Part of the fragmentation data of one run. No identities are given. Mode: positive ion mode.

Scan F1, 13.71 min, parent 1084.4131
704.2410|252,
755.4211|265,
756.3751|120,
812.3491|126,
858.3571|354,
859.3221|147,
971.3311|999,
972.3550|610,
1040.4041|222,
1067.3560|111

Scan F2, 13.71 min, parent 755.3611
375.1130|513,
376.0881|128,
488.2821|180,
516.2141|191,
545.2610|999,
546.2291|296,
573.1931|160,
625.2930|182,
670.3011|195,
737.3060|104

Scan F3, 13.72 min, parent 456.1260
261.0461|34,
309.0941|107,
310.0831|35,
327.1190|49,
408.1001|999,
409.0600|272,
410.0520|50,
428.2290|22,
438.1090|425,
439.0980|128

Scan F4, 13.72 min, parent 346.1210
138.0891|599,
138.9090|227,
166.1280|112,
175.9781|89,
231.0691|783,
249.0640|999,
301.2180|102,
316.2010|93,
317.2620|78,
327.0911|184

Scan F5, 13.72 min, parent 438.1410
291.1141|126,
309.0860|315,
309.9311|93,
327.1330|52,
390.1481|52,
408.1190|999,
409.1060|182,
419.3620|64,
420.1960|86,
421.2361|62

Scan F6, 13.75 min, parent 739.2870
302.1581|619,
353.1951|484,
359.1711|190,
381.1620|379,
410.2211|319,
438.2561|999,
439.2220|191,
551.2510|255,
569.2590|842,
570.2231|202

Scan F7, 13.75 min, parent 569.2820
189.1061|350,
285.0050|89,
302.1281|858,
303.1990|93,
359.1301|999,
360.1280|137,
482.2191|433,
483.2010|350,
551.1340|354,
552.0690|207

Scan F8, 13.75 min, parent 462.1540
291.1950|347,
360.0610|166,
377.1451|276,
378.1440|811,
379.1301|120,
391.2041|148,
418.1411|256,
443.1731|695,
444.1631|999,
445.1291|195

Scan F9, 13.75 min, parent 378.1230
173.0771|146,
201.0721|147,
243.1310|555,
244.1191|599,
307.1281|533,
308.1151|90,
334.1870|348,
335.1301|133,
360.1780|999,
361.1031|163

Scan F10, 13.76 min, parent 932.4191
382.2050|128,
495.2480|999,
496.2660|269,
551.3701|122,
552.2141|742,
553.2371|188,
703.3091|93,
721.2531|194,
762.2911|562,
763.3030|222

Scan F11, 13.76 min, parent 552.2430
212.1041|615,
266.0630|143,
381.2050|230,
382.1681|999,
383.1721|262,
438.2071|188,
495.2310|260,
496.1801|141,
534.2551|489,
535.2781|157

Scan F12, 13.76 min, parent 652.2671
539.1821|231,
606.2231|289,
607.1920|132,
616.1340|165,
617.2711|190,
624.2571|364,
625.2061|149,
634.2250|999,
635.2151|564,
642.9750|136

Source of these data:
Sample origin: Trichophyton erinacei
Mass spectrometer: Orbitrap Fusion
Run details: extract: HP-20 resin, acetone eluate; medium: Sabouraud dextrose broth; strain: IMI 101051; material: culture broth extract
Title: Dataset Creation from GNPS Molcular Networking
